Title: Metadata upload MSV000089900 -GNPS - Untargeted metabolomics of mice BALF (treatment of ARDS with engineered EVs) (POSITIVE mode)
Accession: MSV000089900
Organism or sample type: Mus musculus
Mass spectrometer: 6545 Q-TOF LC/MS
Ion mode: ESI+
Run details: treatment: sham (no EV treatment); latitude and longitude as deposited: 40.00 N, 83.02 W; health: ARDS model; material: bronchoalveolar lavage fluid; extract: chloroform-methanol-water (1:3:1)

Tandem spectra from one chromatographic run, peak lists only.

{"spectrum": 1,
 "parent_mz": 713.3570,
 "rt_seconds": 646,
 "peak_list": [[638.814, 12], [657.227, 12], [683.248, 12], [693.059, 12], [699.960, 12], [701.273, 12], [701.582, 12], [703.295, 12], [704.283, 12], [707.947, 23], [708.663, 15], [709.144, 12], [709.239, 16], [709.426, 13], [709.686, 12], [710.108, 14], [711.058, 12], [711.099, 17], [711.446, 12], [711.524, 15], [711.762, 14], [713.361, 100]]}

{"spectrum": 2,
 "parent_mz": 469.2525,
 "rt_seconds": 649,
 "peak_list": [[177.111, 2], [218.103, 1], [246.159, 2], [437.789, 1], [460.245, 1], [461.260, 2], [462.269, 1], [469.253, 100]]}

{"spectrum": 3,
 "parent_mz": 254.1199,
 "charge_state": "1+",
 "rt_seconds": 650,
 "peak_list": [[79.054, 37], [79.078, 3], [171.909, 35], [171.936, 7], [204.889, 6], [208.096, 46], [254.120, 100]]}

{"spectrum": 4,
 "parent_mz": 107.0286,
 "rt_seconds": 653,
 "peak_list": [[62.982, 2], [74.931, 21], [75.002, 17], [89.015, 14], [93.012, 14], [107.029, 100]]}

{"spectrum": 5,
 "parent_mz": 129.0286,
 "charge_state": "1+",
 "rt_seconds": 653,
 "peak_list": [[52.947, 2], [55.056, 5], [56.943, 35], [56.965, 10], [64.980, 3], [68.981, 21], [76.998, 20], [79.014, 42], [84.960, 29], [85.011, 6], [94.989, 6], [96.895, 3], [97.004, 100], [100.929, 7], [109.025, 18], [115.018, 8], [122.924, 2]]}

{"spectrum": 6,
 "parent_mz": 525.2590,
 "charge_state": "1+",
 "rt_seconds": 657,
 "peak_list": [[189.044, 4], [215.060, 2], [233.070, 22], [277.096, 12], [317.137, 2], [321.121, 3], [405.192, 2], [414.196, 3], [427.211, 2], [427.710, 3], [458.227, 6], [480.243, 13], [480.747, 12], [502.256, 100], [502.755, 45], [503.257, 4]]}

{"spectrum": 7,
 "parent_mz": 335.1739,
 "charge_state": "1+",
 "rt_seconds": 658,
 "peak_list": [[87.048, 4], [89.059, 14], [177.111, 4], [189.042, 8], [196.088, 12], [201.082, 7], [206.051, 5], [209.165, 3], [218.099, 8], [233.066, 3], [259.065, 6], [262.126, 24], [277.098, 7], [284.145, 17], [284.882, 9], [289.139, 7], [303.107, 4], [306.151, 4], [315.165, 3], [321.124, 3], [326.284, 8], [328.665, 6], [335.174, 100]]}

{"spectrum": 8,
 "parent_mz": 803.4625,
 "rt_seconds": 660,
 "peak_list": [[209.139, 4], [291.157, 3], [460.251, 3], [582.543, 4], [761.945, 5], [768.526, 5], [779.047, 5], [780.709, 5], [799.463, 5], [799.548, 6], [800.297, 5], [800.611, 5], [801.070, 4], [801.293, 5], [801.457, 8], [801.629, 5], [801.707, 7], [801.824, 7], [803.460, 100]]}

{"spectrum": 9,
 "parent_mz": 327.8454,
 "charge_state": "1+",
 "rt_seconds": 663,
 "peak_list": [[64.006, 39], [73.067, 21], [86.062, 32], [87.004, 13], [87.045, 8], [89.058, 13], [91.054, 10], [102.043, 35], [126.062, 9], [131.057, 15], [133.086, 3], [145.066, 3], [152.059, 35], [174.072, 100], [174.133, 3], [177.110, 10], [189.044, 23], [211.149, 8], [212.083, 9], [218.098, 23], [228.073, 6], [233.151, 5], [277.099, 4], [278.135, 2], [291.785, 3], [298.051, 7], [306.149, 11], [306.940, 5]]}

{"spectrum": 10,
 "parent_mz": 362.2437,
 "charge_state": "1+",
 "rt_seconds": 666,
 "peak_list": [[100.112, 60], [117.138, 9], [128.074, 4], [182.154, 12], [209.167, 10], [210.150, 15], [219.148, 16], [226.194, 7], [231.141, 11], [240.153, 4], [245.210, 4], [249.160, 19], [272.127, 5], [290.181, 14], [298.712, 5], [321.206, 4], [326.278, 14], [334.226, 3], [343.233, 42], [343.312, 24], [343.733, 20], [344.309, 6], [352.241, 66], [352.741, 55], [353.241, 44], [353.739, 20], [360.188, 25], [362.243, 100]]}

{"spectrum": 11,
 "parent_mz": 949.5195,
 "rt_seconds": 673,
 "peak_list": [[507.282, 1], [758.802, 3], [772.357, 3], [772.438, 2], [847.413, 2], [904.530, 3], [912.115, 3], [916.451, 1], [924.400, 3], [943.477, 3], [943.596, 1], [943.642, 1], [944.908, 3], [946.018, 1], [949.519, 100]]}

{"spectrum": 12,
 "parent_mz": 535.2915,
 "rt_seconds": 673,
 "peak_list": [[188.106, 2], [483.284, 1], [527.303, 3], [527.338, 1], [527.811, 1], [535.292, 100]]}

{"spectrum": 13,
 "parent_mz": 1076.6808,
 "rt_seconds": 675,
 "peak_list": [[283.155, 3], [304.894, 1], [359.234, 3], [377.190, 2], [594.366, 3], [673.768, 2], [877.195, 2], [895.214, 3], [957.294, 1], [1003.310, 5], [1003.408, 1], [1015.475, 5], [1037.215, 1], [1055.631, 4], [1055.705, 6], [1062.329, 5], [1069.210, 5], [1074.245, 6], [1074.592, 2], [1074.679, 6], [1075.101, 6], [1076.679, 100]]}

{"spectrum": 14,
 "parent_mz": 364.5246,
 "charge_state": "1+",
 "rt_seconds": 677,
 "peak_list": [[89.061, 100], [129.054, 48], [159.119, 13], [176.791, 6], [180.980, 59], [193.168, 26], [215.062, 9], [219.082, 42], [233.067, 60], [240.113, 47], [259.259, 8], [262.121, 95], [306.151, 83], [335.995, 7], [347.112, 13]]}

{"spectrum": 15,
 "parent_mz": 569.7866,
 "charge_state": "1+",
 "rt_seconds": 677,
 "peak_list": [[69.034, 2], [81.035, 4], [100.993, 3], [160.043, 2], [161.096, 3], [181.119, 2], [189.043, 5], [231.047, 2], [233.069, 13], [277.096, 7], [321.121, 6], [414.207, 2], [436.215, 6], [450.908, 3], [458.223, 5], [461.994, 2], [471.240, 4], [480.738, 2], [524.267, 17], [524.764, 6], [538.787, 2], [546.280, 100], [546.783, 49], [547.282, 21]]}

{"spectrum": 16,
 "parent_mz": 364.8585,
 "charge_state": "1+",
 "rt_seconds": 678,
 "peak_list": [[73.025, 10], [80.054, 4], [89.061, 42], [113.058, 3], [117.094, 3], [133.088, 9], [189.044, 4], [191.047, 7], [200.140, 12], [207.996, 3], [215.055, 9], [217.093, 2], [226.143, 7], [233.073, 10], [233.091, 3], [240.112, 19], [259.087, 6], [262.130, 6], [271.184, 3], [277.093, 5], [284.131, 6], [302.015, 4], [303.115, 4], [321.123, 7], [322.124, 3], [342.341, 6], [343.361, 4], [364.857, 100]]}

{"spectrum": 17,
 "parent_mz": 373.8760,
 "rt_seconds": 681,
 "peak_list": [[89.059, 1], [173.068, 1], [177.081, 1], [177.114, 1], [198.098, 1], [221.108, 1], [317.793, 1], [324.178, 1], [356.215, 1], [364.224, 1], [368.211, 1], [373.875, 100]]}

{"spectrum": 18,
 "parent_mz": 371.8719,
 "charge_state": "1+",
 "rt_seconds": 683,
 "peak_list": [[64.006, 41], [73.027, 11], [73.063, 11], [86.021, 41], [89.060, 100], [102.043, 18], [111.059, 50], [117.147, 25], [131.059, 87], [131.976, 11], [151.095, 17], [152.058, 23], [174.071, 21], [175.076, 12], [177.112, 26], [196.087, 24], [210.106, 10], [232.127, 13], [233.066, 30], [240.111, 16], [262.127, 32], [263.122, 18], [285.142, 15], [303.113, 10], [321.124, 10], [348.142, 13], [350.175, 15], [360.179, 14]]}

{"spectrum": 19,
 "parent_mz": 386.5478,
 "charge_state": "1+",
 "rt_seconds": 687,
 "peak_list": [[64.007, 13], [73.062, 6], [86.020, 12], [89.060, 100], [117.093, 5], [130.048, 15], [131.059, 67], [144.068, 6], [152.061, 7], [166.083, 13], [174.073, 36], [177.114, 4], [195.057, 7], [196.085, 11], [215.056, 4], [217.087, 4], [240.113, 19], [259.088, 4], [262.123, 6]]}

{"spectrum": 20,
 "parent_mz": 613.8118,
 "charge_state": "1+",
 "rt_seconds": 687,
 "peak_list": [[67.055, 3], [83.048, 2], [97.067, 2], [131.086, 4], [145.018, 2], [154.089, 2], [189.044, 6], [233.070, 10], [277.096, 7], [321.126, 2], [458.228, 3], [480.240, 3], [546.278, 3], [568.294, 12], [568.797, 7], [569.293, 3], [590.308, 100], [590.811, 57], [591.309, 23]]}

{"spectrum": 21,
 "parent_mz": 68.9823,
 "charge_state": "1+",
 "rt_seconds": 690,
 "peak_list": [[68.952, 100], [68.994, 42]]}

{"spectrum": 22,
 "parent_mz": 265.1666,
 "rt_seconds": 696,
 "peak_list": [[111.071, 10], [133.085, 33], [155.101, 32], [175.097, 6], [177.114, 41], [177.159, 1], [199.126, 46], [199.177, 2], [199.198, 1], [221.139, 39], [221.194, 3], [243.123, 8], [243.153, 23], [265.166, 100]]}

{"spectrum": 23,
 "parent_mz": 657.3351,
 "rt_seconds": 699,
 "peak_list": [[143.002, 1], [381.894, 2], [584.026, 1], [625.840, 1], [634.335, 14], [634.835, 8], [635.049, 1], [635.337, 1], [635.529, 1], [639.718, 2], [641.187, 1], [644.547, 2], [650.586, 1], [652.588, 2], [654.073, 2], [654.353, 2], [654.577, 3], [654.659, 3], [654.758, 1], [657.336, 100]]}

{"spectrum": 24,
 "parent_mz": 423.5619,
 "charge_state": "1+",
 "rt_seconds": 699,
 "peak_list": [[67.015, 28], [73.063, 11], [87.045, 20], [89.060, 100], [90.061, 16], [100.990, 15], [102.067, 18], [133.087, 86], [166.089, 13], [175.053, 17], [189.040, 15], [218.101, 17], [233.073, 38], [262.123, 28], [306.160, 29], [307.135, 10], [322.121, 14], [360.168, 12], [366.151, 10], [408.884, 25]]}

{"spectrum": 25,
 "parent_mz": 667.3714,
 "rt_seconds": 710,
 "peak_list": [[73.065, 1], [89.059, 1], [240.117, 1], [534.130, 1], [637.369, 2], [637.867, 1], [658.311, 1], [659.394, 1], [667.370, 100]]}

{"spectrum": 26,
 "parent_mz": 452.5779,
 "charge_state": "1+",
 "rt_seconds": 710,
 "peak_list": [[61.041, 15], [67.016, 49], [73.031, 9], [80.053, 24], [89.059, 100], [102.069, 21], [111.073, 21], [124.077, 36], [131.070, 8], [133.086, 78], [141.089, 12], [177.111, 29], [189.045, 28], [221.135, 14], [240.116, 20], [259.080, 8], [259.116, 17], [262.122, 26], [277.096, 15], [310.193, 19], [423.221, 12], [437.773, 13], [437.902, 31]]}

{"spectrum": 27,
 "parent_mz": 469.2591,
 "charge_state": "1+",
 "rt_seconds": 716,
 "peak_list": [[67.012, 3], [73.026, 1], [73.063, 2], [80.057, 2], [87.046, 3], [89.061, 18], [90.061, 1], [111.042, 15], [131.026, 4], [133.051, 2], [133.084, 3], [144.080, 2], [155.067, 2], [166.087, 2], [175.056, 5], [176.086, 3], [177.081, 1], [177.115, 4], [179.131, 1], [195.062, 6], [199.095, 5], [219.081, 4], [221.105, 2], [221.137, 2], [298.263, 1], [349.163, 2], [363.659, 2], [469.257, 100]]}

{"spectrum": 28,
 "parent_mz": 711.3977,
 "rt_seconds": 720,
 "peak_list": [[89.057, 1], [210.118, 1], [221.144, 1], [592.326, 1], [644.213, 1], [681.399, 1], [681.901, 1], [703.423, 1], [706.570, 1], [707.161, 1], [708.513, 1], [708.992, 1], [711.398, 100]]}

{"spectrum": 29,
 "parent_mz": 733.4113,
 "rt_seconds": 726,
 "peak_list": [[89.060, 1], [133.089, 1], [196.091, 1], [199.094, 1], [210.116, 1], [232.128, 1], [533.399, 1], [608.019, 1], [609.367, 1], [613.352, 1], [651.987, 2], [703.917, 1], [710.067, 1], [711.390, 1], [715.389, 1], [722.637, 2], [725.416, 1], [730.648, 2], [733.411, 100]]}

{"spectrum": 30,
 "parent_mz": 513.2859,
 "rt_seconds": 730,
 "peak_list": [[103.013, 1], [133.102, 1], [155.069, 2], [177.110, 1], [265.137, 2], [491.942, 1], [497.258, 1], [497.935, 2], [498.934, 1], [505.959, 1], [506.274, 1], [506.961, 1], [507.942, 1], [513.285, 100]]}

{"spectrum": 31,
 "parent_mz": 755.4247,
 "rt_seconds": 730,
 "peak_list": [[133.086, 1], [151.862, 1], [350.174, 1], [551.347, 2], [638.863, 1], [674.029, 2], [687.076, 2], [697.233, 1], [718.658, 1], [724.369, 2], [725.422, 1], [725.922, 1], [733.693, 1], [741.446, 2], [747.440, 1], [749.973, 1], [752.636, 1], [755.424, 100]]}

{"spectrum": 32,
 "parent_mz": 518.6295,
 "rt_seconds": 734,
 "peak_list": [[89.061, 1], [133.084, 2], [177.113, 3], [219.112, 1], [221.134, 2], [287.180, 1], [306.165, 1], [317.704, 1], [321.843, 1], [351.201, 1], [407.169, 1], [424.895, 1], [453.910, 1], [482.757, 1], [484.261, 1], [498.918, 1], [499.302, 1], [513.730, 1], [518.629, 100]]}

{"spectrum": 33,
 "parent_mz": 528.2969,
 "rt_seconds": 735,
 "peak_list": [[61.025, 1], [133.085, 1], [199.125, 2], [345.873, 1], [507.993, 1], [511.276, 1], [512.279, 1], [520.067, 2], [522.284, 1], [528.298, 100]]}

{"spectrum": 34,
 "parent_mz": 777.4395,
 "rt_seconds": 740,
 "peak_list": [[232.127, 4], [232.155, 1], [726.224, 2], [733.374, 3], [737.801, 5], [741.674, 4], [743.364, 1], [755.083, 4], [755.168, 1], [768.424, 1], [769.465, 1], [774.109, 4], [774.983, 1], [775.847, 5], [777.435, 100]]}

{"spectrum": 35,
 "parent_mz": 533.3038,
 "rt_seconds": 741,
 "peak_list": [[133.084, 1], [175.087, 2], [262.130, 1], [265.164, 3], [354.826, 1], [397.242, 1], [414.876, 1], [470.872, 1], [513.653, 2], [533.303, 100]]}

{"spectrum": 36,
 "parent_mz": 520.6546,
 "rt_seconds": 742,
 "peak_list": [[89.059, 1], [133.085, 1], [177.113, 2], [199.127, 1], [221.139, 3], [222.148, 1], [243.152, 2], [265.165, 4], [309.690, 1], [331.203, 2], [397.250, 1], [440.262, 1], [441.273, 1], [441.752, 1], [491.299, 1], [506.303, 1], [520.653, 100]]}

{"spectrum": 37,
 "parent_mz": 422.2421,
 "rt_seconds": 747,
 "peak_list": [[89.059, 1], [133.086, 2], [153.918, 3], [177.111, 4], [199.124, 3], [221.139, 4], [233.762, 2], [234.119, 2], [243.151, 5], [249.746, 1], [263.804, 3], [265.163, 2], [277.815, 1], [287.174, 1], [287.683, 2], [322.177, 1], [373.716, 3], [380.880, 2], [394.707, 2], [400.230, 2], [403.218, 1], [406.999, 3], [410.225, 1], [418.245, 3], [422.243, 100]]}

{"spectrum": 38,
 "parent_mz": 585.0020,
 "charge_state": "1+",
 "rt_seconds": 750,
 "peak_list": [[67.016, 16], [73.063, 5], [80.053, 21], [87.044, 6], [89.061, 100], [102.064, 7], [116.073, 4], [133.054, 4], [133.087, 61], [141.090, 5], [144.078, 17], [166.092, 4], [175.050, 4], [177.112, 20], [188.104, 9], [189.129, 4], [190.044, 4], [210.116, 11], [221.109, 7], [221.136, 5], [232.132, 5], [262.123, 6], [309.182, 3], [331.171, 5], [552.661, 4], [569.970, 4]]}

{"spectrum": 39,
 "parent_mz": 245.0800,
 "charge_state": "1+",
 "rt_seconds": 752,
 "peak_list": [[127.038, 15], [245.078, 100]]}

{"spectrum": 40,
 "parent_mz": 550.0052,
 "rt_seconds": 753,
 "peak_list": [[89.061, 1], [113.060, 1], [124.079, 1], [133.085, 2], [155.099, 1], [177.111, 4], [199.129, 2], [201.109, 1], [221.140, 3], [243.155, 1], [265.165, 1], [287.173, 1], [397.252, 1], [463.210, 1], [507.816, 1], [520.992, 1], [543.999, 1], [544.330, 1], [548.328, 1], [550.006, 100]]}

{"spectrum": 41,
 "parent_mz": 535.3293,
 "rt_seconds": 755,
 "peak_list": [[87.045, 2], [102.067, 3], [133.084, 1], [133.842, 1], [199.127, 1], [221.138, 3], [287.180, 3], [353.222, 4], [441.275, 1], [500.306, 1], [535.331, 100]]}

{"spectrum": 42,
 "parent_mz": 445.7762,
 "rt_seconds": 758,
 "peak_list": [[80.055, 2], [89.058, 2], [117.090, 1], [133.086, 3], [161.116, 2], [177.111, 4], [188.102, 1], [199.125, 4], [221.139, 9], [243.153, 4], [244.158, 1], [265.170, 6], [279.842, 1], [281.053, 1], [287.681, 1], [294.845, 1], [309.192, 1], [323.865, 1], [324.202, 2], [331.198, 1], [338.876, 1], [353.218, 2], [397.247, 2], [411.913, 2], [415.253, 2], [424.261, 1], [440.744, 1], [445.777, 100]]}

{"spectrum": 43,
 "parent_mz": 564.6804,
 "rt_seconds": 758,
 "peak_list": [[115.075, 1], [133.085, 2], [146.095, 1], [155.097, 3], [199.126, 2], [221.139, 4], [222.131, 2], [243.156, 3], [265.164, 3], [309.189, 2], [311.203, 2], [324.200, 2], [345.261, 2], [353.216, 3], [353.717, 3], [442.276, 1], [463.277, 1], [463.796, 1], [485.804, 1], [485.968, 3], [503.300, 1], [507.811, 1], [529.822, 1], [536.004, 2], [562.838, 1], [564.681, 100]]}

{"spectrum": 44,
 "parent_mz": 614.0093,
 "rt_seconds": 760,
 "peak_list": [[87.045, 2], [133.087, 2], [155.108, 1], [221.141, 2], [270.839, 2], [340.219, 1], [353.226, 2], [387.871, 1], [542.443, 2], [579.362, 1], [594.021, 3], [594.360, 3], [594.688, 2], [607.642, 1], [610.713, 2], [614.009, 100]]}

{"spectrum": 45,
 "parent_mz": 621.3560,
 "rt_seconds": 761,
 "peak_list": [[89.060, 2], [133.083, 2], [152.061, 1], [232.131, 1], [233.789, 1], [262.121, 1], [375.225, 1], [450.277, 1], [485.296, 2], [601.380, 3], [601.692, 3], [602.019, 2], [602.359, 1], [614.654, 2], [621.356, 100]]}

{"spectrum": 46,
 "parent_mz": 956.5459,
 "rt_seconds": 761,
 "peak_list": [[797.794, 1], [946.024, 1], [956.548, 100]]}

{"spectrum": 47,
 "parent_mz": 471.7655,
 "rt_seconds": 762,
 "peak_list": [[89.059, 3], [130.048, 2], [133.083, 2], [156.104, 2], [177.111, 2], [199.129, 1], [221.139, 4], [232.135, 3], [233.786, 3], [243.156, 3], [256.157, 2], [294.824, 3], [330.211, 1], [331.191, 2], [331.718, 2], [353.212, 2], [358.894, 2], [397.246, 1], [445.530, 3], [455.501, 2], [456.784, 2], [457.027, 3], [457.264, 4], [466.499, 3], [467.792, 28], [468.039, 23], [468.311, 3], [471.765, 100]]}

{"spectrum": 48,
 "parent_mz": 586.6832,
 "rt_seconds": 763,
 "peak_list": [[133.082, 3], [177.110, 1], [199.126, 1], [221.137, 1], [276.162, 1], [298.172, 2], [419.916, 1], [474.282, 1], [557.998, 2], [569.156, 1], [586.681, 100]]}

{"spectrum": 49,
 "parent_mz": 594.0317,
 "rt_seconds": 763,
 "peak_list": [[73.065, 3], [80.054, 2], [89.058, 1], [102.068, 1], [115.075, 1], [131.070, 1], [133.083, 3], [212.135, 2], [221.141, 2], [242.140, 1], [243.153, 4], [265.173, 1], [266.170, 1], [287.175, 1], [289.162, 1], [331.206, 3], [338.861, 1], [353.213, 1], [375.234, 1], [376.227, 1], [397.245, 1], [419.764, 1], [463.276, 1], [472.300, 1], [507.314, 1], [507.817, 1], [544.006, 1], [594.032, 100]]}

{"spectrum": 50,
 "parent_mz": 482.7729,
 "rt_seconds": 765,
 "peak_list": [[118.094, 2], [155.099, 2], [178.117, 1], [221.138, 3], [232.129, 1], [233.783, 2], [243.169, 2], [277.812, 2], [323.846, 1], [335.182, 4], [344.229, 1], [368.454, 2], [373.904, 2], [381.204, 2], [423.225, 1], [434.268, 2], [459.272, 1], [467.791, 1], [468.033, 3], [468.074, 1], [473.286, 3], [477.532, 1], [477.769, 2], [478.267, 1], [478.797, 14], [479.044, 13], [482.773, 100]]}

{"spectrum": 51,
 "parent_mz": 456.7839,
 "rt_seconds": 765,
 "peak_list": [[73.064, 2], [89.060, 4], [117.089, 1], [133.088, 3], [155.101, 2], [177.111, 3], [190.126, 2], [199.128, 3], [221.139, 3], [243.150, 8], [251.156, 4], [265.169, 9], [287.180, 5], [297.735, 2], [309.195, 4], [309.689, 2], [323.865, 4], [338.877, 2], [368.227, 2], [382.902, 2], [397.252, 1], [398.245, 2], [411.925, 1], [434.774, 1], [441.769, 2], [441.941, 1], [442.277, 1], [456.784, 100]]}
